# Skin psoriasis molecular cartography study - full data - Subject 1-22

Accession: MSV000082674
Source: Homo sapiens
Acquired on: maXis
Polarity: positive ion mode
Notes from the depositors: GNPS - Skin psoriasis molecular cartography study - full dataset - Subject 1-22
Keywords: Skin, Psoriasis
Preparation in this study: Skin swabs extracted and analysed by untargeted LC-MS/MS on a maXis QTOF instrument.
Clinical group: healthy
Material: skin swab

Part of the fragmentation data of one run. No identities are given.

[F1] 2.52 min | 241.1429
161.0528 9
163.0007 7
165.0933 10
177.0907 7
181.0879 13
193.1525 9
207.1004 9
217.0104 3
224.1429 6
241.1399 100

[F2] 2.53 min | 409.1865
193.0525 8
205.0858 16
223.0895 6
235.0859 5
237.1054 9
239.0836 6
241.1454 9
250.0648 12
266.2001 11
280.0819 7
341.2383 6
347.1767 7
349.1850 8
350.2563 4
391.0588 6
393.2008 10
407.1371 2
407.1771 7
407.2079 9
409.1844 100

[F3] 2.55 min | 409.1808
161.0537 11
179.0690 24
229.1408 18
235.1120 8
243.0945 17
253.1032 15
264.0891 12
268.0768 15
297.1133 14
327.9996 11
333.1257 15
341.2317 16
343.1946 18
350.1113 14
357.1316 21
388.2777 13
404.9181 5
407.1776 26
409.1824 100

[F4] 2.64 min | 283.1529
113.0657 4
129.0951 5
165.0948 4
191.1034 8
193.1157 4
204.1036 4
205.1284 5
209.1234 6
215.0527 5
219.0889 4
223.0958 5
239.1568 5
243.0364 3
247.1331 5
263.1255 4
265.1393 17
283.1508 100

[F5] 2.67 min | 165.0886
164.0060 15
165.0546 10
165.0897 100
165.1122 13

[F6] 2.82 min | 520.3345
90.0600 18
133.0844 23
151.0350 12
175.1455 16
177.1095 21
181.0502 18
207.0947 13
209.0762 16
211.0703 15
265.1669 21
266.1575 16
267.1610 16
271.0110 28
277.1107 13
278.1132 15
301.1431 15
309.1309 23
319.9370 18
339.1115 13
341.0667 20
354.2310 22
356.1025 18
371.2360 14
462.0434 16
501.2540 14
503.3058 93
518.1622 13
520.3409 100

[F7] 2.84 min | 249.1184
86.0945 85
135.0753 82
145.0995 58
167.0667 92
170.0659 58
173.1267 100
187.0804 82
192.1040 60
198.0664 51
215.1234 62
221.0803 67
231.1005 86
233.1587 45
244.9852 44
245.9693 89

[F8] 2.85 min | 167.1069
84.9609 33
107.0843 17
109.0688 12
120.9824 10
125.9852 18
149.0975 11
150.0697 16
162.0040 20
167.1049 100

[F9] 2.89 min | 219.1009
101.0557 5
159.0813 11
160.0809 4
169.0621 3
174.0659 26
183.0973 1
185.0665 4
189.0899 8
190.0968 4
191.1037 4
201.0918 7
202.1109 1
203.0911 6
203.1328 6
212.9943 7
219.1043 100

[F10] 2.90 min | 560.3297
99.0489 24
111.0477 28
129.0534 18
155.0765 19
177.1180 15
181.0460 97
181.0822 31
182.0466 17
197.0890 18
203.0564 16
265.1338 16
269.0498 16
276.1526 21
283.1595 21
305.1518 15
312.1318 15
314.0029 20
323.1783 15
343.0920 16
412.2299 18
424.2284 15
427.2025 15
462.0961 24
540.8501 15
543.3013 100
544.3292 16
545.3035 16
560.3369 62

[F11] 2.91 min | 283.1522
95.0879 6
111.0767 10
125.0936 12
139.0311 9
145.0660 6
151.0714 9
162.0898 9
165.0835 9
167.0657 8
177.0912 8
177.1137 8
183.1063 7
187.1135 6
207.0978 6
217.0747 6
221.1240 8
249.1395 7
251.1234 38
265.1100 9
265.1425 7
266.1694 8
267.1628 12
281.1368 5
281.2450 8
283.1507 100

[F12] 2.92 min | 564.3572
89.0606 10
133.0878 30
134.0911 10
176.0994 11
177.1102 9
212.9945 11
227.0541 9
229.0962 10
261.1355 12
263.0925 9
265.1575 9
279.0444 14
281.1288 15
285.0925 9
294.1678 13
307.1512 9
319.1670 13
321.1232 15
335.0463 12
354.1036 11
361.9912 12
365.0818 11
503.2996 11
504.3006 9
547.3373 38
548.3266 16
549.3317 10
564.3514 100

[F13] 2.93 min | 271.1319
107.0841 52
126.0330 34
149.0927 53
193.0704 60
207.0490 72
209.1081 41
217.0704 13
227.1053 75
230.0856 55
231.0783 44
233.0720 44
235.2400 19
236.1314 41
242.1436 100
249.1235 32
251.0795 19
252.0691 54
253.1116 55
268.0298 27

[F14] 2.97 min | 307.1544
86.0583 9
95.0872 9
99.0409 8
115.0757 9
151.0344 6
151.0941 2
151.1147 9
158.0672 8
175.0776 6
183.1396 10
189.0249 9
199.0672 7
203.1069 8
209.1105 9
215.0565 8
223.0477 7
235.1495 12
248.1358 6
253.2052 7
265.1398 9
267.1492 6
289.1416 9
290.1424 9
291.1774 7
293.0142 7
303.1378 3
307.1499 100

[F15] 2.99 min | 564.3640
133.0862 20
152.0103 10
165.0822 7
167.0707 6
177.1107 15
239.1627 7
259.1259 8
281.1626 8
293.0724 14
293.1360 8
306.1371 7
307.1448 18
309.0266 8
321.0411 6
321.1656 7
351.1847 8
352.1736 8
387.1399 7
423.1092 7
479.1420 7
485.2855 11
545.0782 10
545.2974 8
547.3314 46
548.3326 16
549.3398 16
561.1884 10
564.3579 100

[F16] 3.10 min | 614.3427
178.0551 4
181.0491 6
199.0587 4
206.0605 4
211.0963 4
234.8574 4
260.0186 3
267.1609 10
268.1630 4
307.1444 3
311.1229 3
323.1053 3
335.0628 3
335.1415 3
339.1754 3
353.1486 3
355.0792 3
367.1880 8
368.2175 5
370.2344 4
372.1365 3
400.0905 3
455.9750 3
464.1467 3
525.0704 3
579.0461 3
611.3964 3
614.3425 100

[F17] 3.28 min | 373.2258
89.0576 8
109.0646 3
109.1039 8
119.0883 3
121.1010 4
124.0756 3
133.0835 8
135.1152 11
157.0146 3
175.1454 11
177.1172 6
179.0677 6
180.0737 7
193.1580 18
211.1679 100
212.1686 11
221.0812 3
223.1338 5
287.1394 3
301.1421 3
303.2076 3
323.2323 4
327.1982 4
331.1816 3
335.1446 3
339.1794 4
357.1643 3
371.1707 4

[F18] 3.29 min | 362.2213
87.0431 15
89.0613 56
105.0687 21
107.0718 19
123.0791 17
125.0636 18
133.0853 79
151.1102 19
160.0049 20
165.1295 14
167.0660 15
167.1074 17
175.0997 18
177.1122 100
179.1241 24
181.0465 15
209.1170 16
209.1565 18
213.1228 15
215.1368 14
221.1423 24
223.1518 16
239.1485 42
284.1871 17
288.1177 21
305.1427 18
333.0216 14
343.1401 16

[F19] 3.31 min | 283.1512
83.0522 8
107.0490 11
197.1227 11
219.0303 8
223.1344 16
229.1877 6
240.1274 4
247.1288 3
248.1527 12
264.1302 5
265.0970 5
265.1487 7
281.1486 6
283.1503 100

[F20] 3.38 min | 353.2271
133.1081 17
135.0806 15
137.0628 15
183.0974 11
191.1025 11
227.0235 8
235.1050 10
248.1164 8
255.1263 7
265.0750 10
272.1209 3
279.1175 6
279.1686 9
305.0964 5
311.3392 7
336.1778 8
341.0674 8
351.1768 21
351.2123 29
353.2263 100

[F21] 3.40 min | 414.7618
89.0604 45
117.0935 9
133.0861 75
134.0927 8
162.0960 8
167.0681 12
175.0935 13
177.1107 100
179.0435 9
185.1212 10
188.1051 12
195.1215 10
197.1069 11
219.1210 9
221.1421 18
233.0826 11
239.1509 30
254.1392 9
261.1239 10
299.1517 9
353.2127 10
364.1864 11
374.0894 9
378.2654 9
397.2293 14
413.0695 9
413.2129 10
413.2536 9

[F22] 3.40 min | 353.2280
101.0586 10
172.1212 11
191.0633 10
195.0987 12
205.0513 9
206.1262 7
255.1190 8
259.0928 15
265.1582 6
270.1105 5
272.9987 6
275.1331 10
281.1699 7
285.0762 14
286.1817 3
295.1499 9
299.1272 6
309.2283 3
317.1248 7
333.0912 13
335.1438 7
335.2699 9
336.1901 14
336.2165 10
351.1346 10
351.1739 42
351.2185 23
353.2292 100

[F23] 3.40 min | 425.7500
89.0590 21
102.0676 8
126.0650 9
133.0858 100
140.0658 10
149.0625 7
168.1222 7
177.1124 27
199.1283 19
217.1007 7
218.1028 9
221.1382 16
233.0663 8
237.1032 8
243.1227 8
288.1636 8
305.1834 8
308.0653 7
327.2294 7
332.2252 7
351.1515 8
371.2367 9
397.2347 7
406.2482 8
406.7445 7
417.2325 10
417.7372 15
423.2276 13

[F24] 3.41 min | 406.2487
80.0546 17
87.0445 12
131.0702 9
133.0857 100
157.0866 11
177.1156 58
178.1176 12
179.0704 10
179.1373 9
181.1156 12
192.0796 10
199.1244 15
201.0563 9
206.0888 10
207.0592 12
219.1236 8
221.1321 14
233.0677 9
251.0797 10
277.0912 8
284.1697 10
305.1836 14
317.1908 9
326.2209 9
335.0189 11
335.2471 12
353.2202 21
404.1812 11

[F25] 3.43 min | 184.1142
77.0050 20
105.0663 19
123.0864 20
137.0903 13
141.9563 16
154.0387 19
156.1326 10
161.0965 100
165.0930 14
166.0971 10
167.1046 14
170.0509 16
179.1098 18
181.1231 17
184.1105 62

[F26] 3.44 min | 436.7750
89.0601 50
133.0873 95
147.0643 11
167.0700 19
177.1133 100
178.1121 13
180.0832 13
181.0497 52
187.0698 23
219.0955 13
219.1220 25
220.1234 14
221.1434 14
223.0816 11
233.0827 12
251.0835 16
253.0797 14
257.0312 13
263.0890 24
265.1578 23
267.1206 16
273.0720 14
281.1038 18
327.2123 17
399.1375 22
407.1578 15
417.1513 35
435.1897 19

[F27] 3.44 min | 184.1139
77.0046 12
96.0908 17
101.0419 18
111.0808 13
125.0563 13
131.9724 11
143.0824 18
153.0544 13
156.1332 14
160.9666 10
161.0796 15
161.0980 46
163.1138 30
181.1105 17
184.1153 100

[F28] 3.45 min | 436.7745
89.0602 80
127.0392 7
131.0724 12
133.0859 100
134.0895 19
177.1115 85
178.1129 9
187.0745 11
195.1234 8
199.1210 12
221.1368 48
233.0787 12
239.1500 10
249.1124 13
265.1407 8
265.1603 9
266.1762 7
283.1747 15
327.1945 8
353.2191 14
371.2260 7
387.1454 7
397.2306 8
397.2490 10
428.2612 10
428.7792 7
435.1737 11
435.2334 13

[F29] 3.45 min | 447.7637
89.0592 30
131.0686 11
133.0857 100
135.1059 11
149.0202 11
175.0964 24
177.1114 54
179.1136 9
194.1421 9
221.1329 12
222.1520 20
243.1564 10
246.0918 9
261.1274 26
265.1475 15
283.1714 23
285.0728 9
301.1202 12
328.2035 10
349.1725 11
361.1395 9
387.2048 11
395.2759 9
411.2349 16
429.2638 13
439.2498 30
439.7500 11
445.2159 10

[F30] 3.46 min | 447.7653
89.0592 53
91.0621 10
133.0852 100
166.0916 9
175.0600 9
177.1107 52
188.1600 10
215.0158 8
218.0549 8
221.1391 37
225.1367 9
232.1329 16
239.1518 9
248.0979 8
249.1379 9
256.1865 11
265.1653 11
277.1066 10
281.1869 9
284.1343 12
297.0962 9
301.0671 8
342.1965 10
416.2312 10
428.2654 11
437.7688 10
439.2546 19
439.7622 14

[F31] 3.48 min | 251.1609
113.0597 6
137.0594 7
163.1120 5
171.1102 2
175.1148 5
187.0657 5
235.1325 4
241.0527 6
251.1614 100

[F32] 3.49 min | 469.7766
89.0631 27
131.0705 14
133.0864 100
134.0860 24
144.0845 12
175.0993 10
177.1107 80
210.1195 10
219.1287 14
221.1368 13
223.0944 11
233.0727 22
244.1576 11
251.0831 20
254.1495 14
262.1214 11
267.1585 10
350.1964 12
418.1553 10
428.7650 13
436.7868 11
450.2681 19
451.2729 13
459.7921 18
462.2722 18
467.2276 14
467.2653 16
469.7746 23

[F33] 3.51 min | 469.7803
89.0562 19
107.0690 9
117.0892 22
131.0627 10
133.0852 100
156.0774 15
165.0164 13
165.1249 10
177.1097 42
196.0923 14
199.1185 11
230.1429 9
232.1274 20
251.0856 11
265.1615 16
266.1732 9
283.1734 16
309.1888 9
317.1402 11
345.2063 11
350.1789 9
355.1401 13
413.1907 10
415.1754 11
461.2734 19
461.7525 12
467.2617 47
468.2638 13

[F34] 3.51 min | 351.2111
109.0634 5
155.1056 5
161.0977 6
168.0280 5
179.0629 3
191.0553 6
203.0486 5
248.9828 6
255.1322 6
277.0945 5
287.2121 4
293.1617 2
294.1697 3
305.0489 3
307.1128 4
327.0378 3
327.1609 4
329.0462 4
329.1308 6
333.2059 4
335.0915 6
335.1995 4
349.0297 5
349.1234 6
349.1634 7
349.2078 13
351.2126 100

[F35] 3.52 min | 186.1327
99.0602 19
107.0494 21
121.0685 5
127.0936 15
128.0706 12
145.1152 19
161.9644 9
163.1150 63
169.1223 14
170.0556 13
177.0249 11
181.1265 26
181.9397 11
186.1300 100

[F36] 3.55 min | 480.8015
88.0451 6
89.0597 67
90.0649 5
117.0884 5
130.0840 5
131.0730 9
133.0858 100
134.0853 9
175.0996 8
177.1114 54
178.1153 9
221.1409 29
222.1392 6
239.1502 12
243.1523 6
254.1370 7
263.1283 4
265.1625 12
283.1752 10
295.7019 5
327.2012 15
353.2152 9
371.2420 4
381.1179 4
397.2385 7
459.2747 4
463.2621 5
472.2874 4

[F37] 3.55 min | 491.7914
89.0608 36
133.0850 100
134.0942 19
166.1031 15
167.0712 15
175.0961 16
177.1114 95
178.1178 20
188.1000 32
199.0879 22
210.1148 34
221.1375 22
232.1326 19
243.1462 14
250.1382 12
305.1590 13
328.2087 14
339.1350 12
342.7001 15
395.2411 14
419.2152 22
472.7854 13
479.2364 13
480.8153 18
483.2791 36
483.7832 16
489.1175 13
489.2615 14

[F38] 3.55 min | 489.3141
89.0352 9
89.0591 17
131.0733 9
133.0853 100
175.0997 8
177.1137 85
178.1171 9
186.1244 8
210.1178 13
221.1354 35
232.1269 12
239.1476 9
261.1353 15
266.1629 9
277.0976 15
283.1740 9
295.6961 8
321.1067 8
321.1769 10
371.2298 17
439.2511 9
472.3026 13
479.2482 9
480.7999 9
481.2946 11
481.3325 9
481.7990 8
483.2779 21

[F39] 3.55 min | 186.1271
89.0417 17
107.0892 26
120.0791 20
139.1134 14
145.1018 18
158.1417 12
161.9486 12
163.1149 100
164.1107 25
168.1142 14
171.1203 14
181.1248 42
183.0174 11

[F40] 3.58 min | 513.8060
87.0459 14
89.0610 28
117.0916 11
131.0699 11
133.0855 100
134.0865 10
135.1151 13
156.1081 8
175.0982 23
177.1107 77
178.1147 10
188.1010 8
193.1542 10
211.1765 11
221.1349 31
252.0986 8
254.1425 12
277.1438 8
283.1782 17
305.1568 8
318.2063 8
321.1192 10
481.2505 8
494.2959 11
505.2937 19
505.7935 13
506.2956 8
513.8022 11

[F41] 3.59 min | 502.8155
89.0591 29
117.0902 8
131.0718 6
133.0849 100
134.0870 10
151.1055 5
168.1106 4
177.1110 70
178.1170 12
195.1186 6
199.1254 10
221.1355 29
222.1379 5
230.1450 5
239.1521 12
265.1617 9
283.1746 17
309.1906 9
317.7098 5
327.2081 11
328.2018 7
353.2144 10
397.2419 11
398.2472 5
472.7879 5
494.8149 5
501.2602 7
502.8212 6

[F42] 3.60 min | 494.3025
89.0598 42
130.0861 9
133.0861 100
134.0882 17
155.1002 7
163.1160 5
175.0953 20
177.1118 60
178.1163 6
201.1179 7
221.1357 29
222.1430 6
237.1338 11
239.1522 8
265.1659 12
267.1621 6
278.8142 5
283.0668 6
283.1721 15
289.0449 5
289.1735 5
332.0632 5
340.1365 5
341.2172 5
386.2024 5
395.2245 5
437.2073 5
492.2838 6

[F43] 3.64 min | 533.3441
80.0538 16
87.0423 18
89.0600 55
107.0731 20
121.0829 14
133.0872 100
134.0932 13
171.1408 12
175.0950 21
177.1131 56
178.1173 22
181.0608 14
189.1267 13
221.1438 24
281.1437 14
283.1805 12
289.1380 12
323.1533 16
397.1769 13
412.1257 16
471.0284 14
473.8781 12
525.3224 15
525.8297 17
527.2977 16
527.8009 26
531.2108 12
533.3387 23

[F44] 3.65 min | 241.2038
107.0506 54
123.1153 100
144.0581 44
153.0942 49
179.1017 40
181.0921 40
183.0577 42
197.1149 33
207.0950 27
222.1577 26
241.2021 92

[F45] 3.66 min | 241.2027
99.0064 33
123.1160 100
124.1196 33
143.0357 30
143.1018 38
149.0720 33
177.0909 30
179.1150 44
180.0039 19
200.1985 18
223.0931 53
223.1599 10
225.1082 47

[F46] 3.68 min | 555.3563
89.0640 23
122.0636 28
132.8227 20
133.0859 100
177.1172 59
178.1121 34
179.0430 21
188.0957 25
221.1362 48
222.1441 20
227.0928 18
232.1271 23
239.1450 18
243.1169 23
254.1439 19
255.1547 17
259.0845 18
275.1164 17
327.2122 24
350.1788 17
398.1394 18
437.2468 17
516.0262 17
537.1844 19
546.8397 36
547.3498 19
553.2681 17
553.3328 46

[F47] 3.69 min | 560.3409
88.0485 5
89.0593 40
130.0912 11
133.0869 85
146.0980 5
175.1023 7
176.1033 10
177.1139 100
178.1129 15
221.1379 16
223.0686 6
239.1448 7
243.1475 9
265.1660 16
283.1696 7
308.1724 5
327.2009 7
328.1958 7
331.1698 7
353.2216 8
371.2237 14
395.2997 5
397.2473 6
485.2804 5
486.2993 7
523.3658 5
549.3030 6
560.3456 5

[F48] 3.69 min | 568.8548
89.0606 50
113.0572 6
133.0851 100
134.0912 19
175.0963 8
177.1120 74
178.1066 8
221.1359 24
264.1394 5
265.1653 5
268.1666 5
281.1456 5
283.1728 10
295.1796 5
295.6901 6
309.1919 5
310.1866 6
326.0927 5
327.1998 11
350.1659 5
355.2246 5
371.2229 13
377.1416 6
441.2935 7
523.2551 6
565.3799 6
566.2595 5
567.3212 11

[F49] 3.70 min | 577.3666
80.0572 7
89.0604 50
118.0931 7
133.0843 87
177.1112 100
178.1113 8
210.1099 7
221.1391 30
239.1488 9
254.1406 8
265.1599 18
276.1542 7
283.1742 15
295.6906 11
309.1901 17
317.7085 8
327.2038 13
342.3086 7
372.2316 7
409.1730 8
485.2916 9
568.8562 22
569.3408 16
569.8550 8
571.3296 18
571.8413 9
575.2377 9
577.3735 31

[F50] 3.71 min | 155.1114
93.0659 39
95.0835 57
96.0882 49
99.0474 41
99.0810 23
109.0986 31
110.0616 22
120.0895 33
137.0965 100
146.0344 17

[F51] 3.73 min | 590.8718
89.0592 45
109.0662 6
124.0826 8
133.0867 100
134.0877 11
175.0945 7
177.1114 86
178.1151 12
199.1261 8
210.1154 15
219.1230 10
221.1373 36
238.1669 6
239.1498 14
257.1954 6
265.1579 13
279.1836 7
283.1727 23
287.1398 10
300.2058 7
327.2106 8
351.2214 8
371.2243 17
397.2385 10
458.2743 7
489.0207 7
507.1383 6
589.3021 8
